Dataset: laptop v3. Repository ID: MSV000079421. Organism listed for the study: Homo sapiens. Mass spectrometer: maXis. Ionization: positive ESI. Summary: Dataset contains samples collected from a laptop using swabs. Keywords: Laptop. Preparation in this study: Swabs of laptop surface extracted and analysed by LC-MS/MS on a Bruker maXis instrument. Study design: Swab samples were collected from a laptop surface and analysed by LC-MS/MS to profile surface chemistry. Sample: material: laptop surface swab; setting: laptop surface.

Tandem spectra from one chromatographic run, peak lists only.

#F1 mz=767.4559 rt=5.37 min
tall: 767.457
medium: 211.095, 227.129, 353.226, 437.216, 579.344, 580.356, 765.441
short: 125.095, 127.075, 153.092, 163.110, 171.103, 205.131, 209.123, 291.196, 293.208, 335.219, 381.234, 400.210, 438.210, 455.231, 521.315, 581.362, 681.383, 749.437, 749.538, 764.399

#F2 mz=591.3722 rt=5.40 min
tall: 591.371
medium: 110.103, 140.080, 167.090, 193.076, 193.122, 211.090, 227.130, 246.150, 257.150, 263.128, 275.130, 289.178, 301.172, 355.219, 361.185, 375.220, 397.220, 400.289, 401.226, 417.236, 433.249, 571.385, 574.396, 588.370, 589.366, 589.400
short: 249.188

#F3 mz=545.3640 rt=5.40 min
tall: 107.087, 166.060, 167.114, 261.150, 275.207, 317.173, 337.098, 345.203, 346.220, 359.214, 363.214, 403.245, 405.267, 429.252, 447.287, 503.330, 527.335, 531.333, 543.328
medium: 156.051, 160.079, 191.114, 195.123, 330.213, 348.225, 430.255, 484.255, 490.382

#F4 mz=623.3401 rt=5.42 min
tall: 623.337
medium: 111.082, 139.038, 162.065, 173.093, 185.095, 209.117, 210.113, 211.095, 299.149, 321.201, 337.108, 363.203, 365.221, 393.211, 409.218, 425.248, 435.232, 436.241, 437.214, 448.760, 547.312, 551.376, 578.319, 620.306, 620.385, 621.401, 621.479

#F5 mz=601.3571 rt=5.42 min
tall: 125.095, 126.097, 137.092, 171.104, 227.129, 397.219, 413.259, 598.368, 599.354
medium: 90.121, 123.111, 157.099, 165.024, 178.059, 219.100, 221.109, 228.130, 265.137, 299.147, 335.181, 378.224, 398.225, 414.257, 415.224, 453.304, 574.219, 598.300, 598.338

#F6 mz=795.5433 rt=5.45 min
tall: 795.545
medium: 793.422, 793.456
short: 137.092, 149.096, 161.110, 163.109, 170.983, 225.111, 227.127, 241.078, 245.132, 249.141, 253.148, 283.144, 311.166, 331.170, 412.244, 421.229, 429.295, 449.238, 455.258, 505.313, 542.192, 576.308, 609.352, 702.402, 791.483

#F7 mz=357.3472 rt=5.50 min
tall: 296.293
medium: 93.073, 95.087, 105.073, 117.072, 121.099, 122.940, 159.114, 165.157, 176.112, 203.037, 217.196, 254.155, 263.228, 271.106, 294.184, 295.232, 297.296, 330.183
short: 133.061, 147.018, 182.776, 199.039, 243.137, 269.243, 285.157, 296.230, 331.167

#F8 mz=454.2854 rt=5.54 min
tall: 451.303, 454.282
medium: 109.062, 124.992, 157.098, 163.113, 167.110, 167.144, 185.157, 215.086, 216.095, 228.189, 245.154, 255.167, 264.170, 276.148, 301.179, 329.115, 337.203, 354.240, 355.697, 407.250, 415.060, 427.223, 437.760, 451.253, 452.278, 452.321

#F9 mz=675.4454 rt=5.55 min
tall: 99.041, 105.077, 145.101, 161.135, 189.121, 193.123, 209.116, 217.117, 229.151, 249.110, 261.106, 267.165, 273.187, 351.111, 363.222, 366.225, 369.240, 391.216, 431.259, 439.298, 467.285, 487.303, 491.313, 519.330, 547.368, 559.303, 672.417, 673.408

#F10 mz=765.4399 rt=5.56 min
tall: 765.443
medium: 101.058, 165.088, 211.096, 227.130, 351.213, 435.268, 438.203, 575.309, 577.333, 579.353, 665.392, 763.418, 763.468
short: 157.093, 231.217, 349.189, 389.267, 419.266, 435.215, 436.232, 437.214, 467.219, 521.305, 562.323, 594.340, 648.416, 670.315

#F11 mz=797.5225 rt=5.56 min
tall: 797.521
medium: 397.225, 795.501
short: 109.103, 125.101, 133.105, 153.091, 171.103, 184.068, 185.132, 227.129, 275.190, 287.018, 293.141, 309.168, 342.206, 381.235, 417.267, 435.312, 441.206, 463.212, 463.273, 489.283, 493.267, 527.346, 776.449, 794.479, 795.442

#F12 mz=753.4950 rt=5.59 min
tall: 753.495
medium: 99.083, 119.081, 125.119, 131.087, 176.098, 183.871, 184.069, 211.095, 221.193, 223.131, 277.214, 291.152, 291.195, 323.174, 425.311, 437.216, 447.277, 467.231, 469.246, 532.250, 565.287, 583.314, 737.407, 750.355, 750.412, 751.442, 751.454
